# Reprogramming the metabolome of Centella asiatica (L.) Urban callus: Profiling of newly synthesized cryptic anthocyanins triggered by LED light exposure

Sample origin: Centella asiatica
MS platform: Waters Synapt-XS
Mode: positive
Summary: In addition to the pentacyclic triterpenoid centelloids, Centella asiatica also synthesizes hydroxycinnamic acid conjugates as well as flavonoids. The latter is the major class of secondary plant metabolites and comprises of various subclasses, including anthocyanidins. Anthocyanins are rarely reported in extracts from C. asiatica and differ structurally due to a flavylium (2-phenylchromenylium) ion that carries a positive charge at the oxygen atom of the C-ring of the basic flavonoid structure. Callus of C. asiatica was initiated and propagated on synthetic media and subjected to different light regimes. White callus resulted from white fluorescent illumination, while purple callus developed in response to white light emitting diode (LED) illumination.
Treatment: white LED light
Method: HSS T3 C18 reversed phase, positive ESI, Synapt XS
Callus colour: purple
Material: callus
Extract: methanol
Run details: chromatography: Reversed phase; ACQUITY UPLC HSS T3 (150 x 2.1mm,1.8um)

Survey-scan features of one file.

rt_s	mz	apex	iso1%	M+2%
395	322.157	3.3e2	29	-
395	247.131	2.6e2	-	-
395	280.129	2.0e2	-	-
395	721.235	1.8e2	-	-
395	400.218	2.8e2	40	-
395	677.316	2.1e2	-	-
395	181.103	3.5e2	-	-
395	209.573	2.5e2	-	-
395	280.116	2.4e2	-	-
395	340.155	2.3e2	-	-
395	358.134	1.9e2	-	-
396	199.116	2.8e2	-	-
396	248.127	2.2e2	-	-
396	417.271	3.4e2	43	-
396	285.120	3.4e2	-	-
396	230.089	2.4e2	-	-
396	340.161	3.3e2	-	-
396	158.109	2.6e2	-	-
396	262.119	2.5e2	-	-
396	359.123	5.0e2	-	-
397	262.112	2.0e2	-	-
398	262.149	2.0e2	-	-
398	354.317	1.8e2	-	-
399	398.186	3.8e2	-	-
399	171.162	2.3e2	-	-
399	321.140	2.3e2	-	-
399	582.306	2.2e2	-	-
399	158.110	2.0e2	-	-
399	423.214	1.8e2	-	-
400	474.216	3.4e2	-	-
400	191.010	2.5e2	-	-
400	228.153	3.8e2	-	-
400	171.162	2.3e2	-	-
400	280.120	2.6e2	-	-
401	200.006	4.3e2	-	-
401	447.203	4.0e2	-	-
401	261.173	2.5e2	-	-
401	224.148	3.7e2	-	-
401	227.158	2.2e2	-	-
401	247.188	2.0e2	-	-
401	503.188	2.6e2	-	-
402	385.255	3.8e2	-	-
402	503.195	2.6e2	-	-
402	525.266	1.9e2	-	-
403	158.017	2.5e2	-	-
403	187.141	2.4e2	-	-
404	191.011	3.2e2	-	-
404	211.119	2.3e2	-	-
404	494.226	1.9e2	-	-
404	200.006	4.3e2	-	-
404	359.126	3.3e2	-	-
405	499.192	2.4e2	-	-
405	421.191	2.6e2	-	-
405	421.199	2.6e2	-	-
406	158.975	3.4e2	-	-
406	280.123	3.2e2	-	-
407	158.018	2.2e2	-	-
407	174.142	2.2e2	-	-
407	194.136	2.1e2	-	-
408	354.316	1.8e2	-	-
408	372.125	5.6e2	-	-
409	358.190	2.1e2	-	-
409	187.141	2.4e2	-	-
409	209.570	2.3e2	-	-
409	277.142	2.8e2	-	-
409	701.265	2.3e2	-	-
409	281.133	2.5e2	-	-
409	488.210	4.2e2	-	-
409	181.103	3.1e2	-	-
409	363.136	3.0e2	-	-
409	400.208	2.9e2	-	-
409	227.105	2.2e2	-	-
410	218.158	2.8e2	-	-
410	194.139	1.8e2	-	-
410	677.319	4.5e2	-	-
410	400.222	3.5e2	-	-
410	213.061	2.5e2	-	-
410	677.304	3.9e2	40	-
410	730.227	2.3e2	57	-
410	701.273	2.2e2	35	-
410	247.185	1.8e2	-	-
410	280.128	2.1e2	-	-
410	721.229	1.9e2	52	-
410	721.241	1.8e2	-	-
411	230.087	3.4e2	-	-
411	259.138	2.9e2	-	-
411	358.137	2.5e2	-	-
411	171.125	3.4e2	-	-
411	567.289	3.0e2	-	-
411	230.161	2.4e2	-	-
411	567.275	2.0e2	40	-
411	171.130	2.7e2	-	-
412	377.226	3.2e2	-	-
412	472.183	2.6e2	-	-
412	301.131	2.4e2	-	-
412	270.169	2.6e2	-	-
412	230.147	1.8e2	-	-
412	187.142	2.4e2	-	-
412	280.121	2.6e2	-	-
413	194.135	2.2e2	-	-
413	171.163	2.3e2	-	-
414	191.011	2.6e2	-	-
415	280.125	2.6e2	-	-
415	511.279	2.4e2	-	-
415	330.194	4.5e2	-	-
415	187.143	2.5e2	-	-
415	490.255	1.9e2	-	-
415	341.213	2.0e2	-	-
415	283.189	3.8e2	-	-
416	388.157	3.0e2	-	-
416	174.144	1.9e2	-	-
416	488.219	3.6e2	-	-
416	265.176	2.5e2	-	-
417	470.200	3.2e2	41	-
417	376.155	3.1e2	-	-
417	488.212	5.0e2	23	-
417	370.202	3.0e2	-	-
417	280.123	2.9e2	-	-
417	158.974	2.7e2	-	-
417	249.084	2.4e2	-	-
418	201.141	4.5e2	-	-
418	231.069	3.7e2	-	-
418	376.174	1.8e2	-	-
418	354.316	2.6e2	-	-
418	361.138	2.1e2	-	-
418	274.164	1.8e2	-	-
419	400.123	2.2e2	-	-
419	191.007	2.4e2	-	-
419	400.136	1.9e2	-	-
420	459.291	2.4e2	-	-
420	171.164	3.0e2	-	-
420	415.099	3.7e2	-	-
420	341.117	5.2e2	23	-
420	400.130	2.2e2	-	-
420	414.168	2.0e2	-	-
421	415.105	2.7e2	-	-
421	415.092	3.0e2	-	-
421	265.089	2.0e2	-	-
422	224.147	2.8e2	-	-
422	242.173	3.6e2	-	-
422	263.161	2.3e2	-	-
423	247.188	2.4e2	-	-
423	191.010	2.3e2	-	-
424	200.006	4.4e2	-	-
425	158.017	2.3e2	-	-
425	353.116	3.7e2	-	-
425	361.146	2.3e2	-	-
425	158.975	3.1e2	-	-
426	194.132	2.0e2	-	-
426	292.204	2.7e2	-	-
426	231.070	2.8e2	-	-
426	158.016	2.1e2	-	-
426	162.070	2.0e2	-	-
427	414.141	5.4e2	-	-
427	503.241	3.9e2	-	-
427	166.064	2.7e2	-	-
427	239.170	4.2e2	-	-
427	218.120	2.2e2	-	-
427	261.158	4.4e2	-	-
427	354.317	2.1e2	-	-
427	171.126	2.1e2	-	-
427	247.190	2.2e2	-	-
427	256.196	1.8e2	-	-
428	280.121	3.6e2	-	-
428	251.161	1.9e2	-	-
429	222.133	4.2e2	-	-
429	247.184	2.3e2	-	-
429	222.129	3.4e2	-	-
429	239.170	4.5e2	-	-
429	199.102	2.2e2	-	-
430	261.153	5.4e2	-	-
430	397.209	1.8e2	-	-
430	419.186	1.8e2	-	-
431	191.013	2.3e2	-	-
431	560.275	1.9e2	-	-
431	560.261	2.0e2	-	-
431	447.178	5.5e2	-	-
431	200.005	4.0e2	-	-
431	413.176	3.0e2	-	-
431	194.135	2.4e2	-	-
432	394.166	2.6e2	-	-
433	399.123	3.9e2	-	-
433	433.218	2.2e2	-	-
433	361.169	3.1e2	-	-
434	165.069	2.3e2	-	-
434	392.153	4.5e2	25	-
434	309.066	2.0e2	-	-
434	280.122	2.3e2	-	-
434	174.144	2.1e2	-	-
434	354.313	2.2e2	-	-
435	330.228	2.2e2	-	-
435	247.185	2.0e2	-	-
435	560.261	1.8e2	-	-
435	419.188	3.7e2	-	-
436	397.207	5.3e2	-	-
436	171.164	3.1e2	-	-
436	259.130	2.9e2	-	-
436	211.127	2.8e2	-	-
436	354.320	1.8e2	-	-
436	356.179	1.8e2	-	-
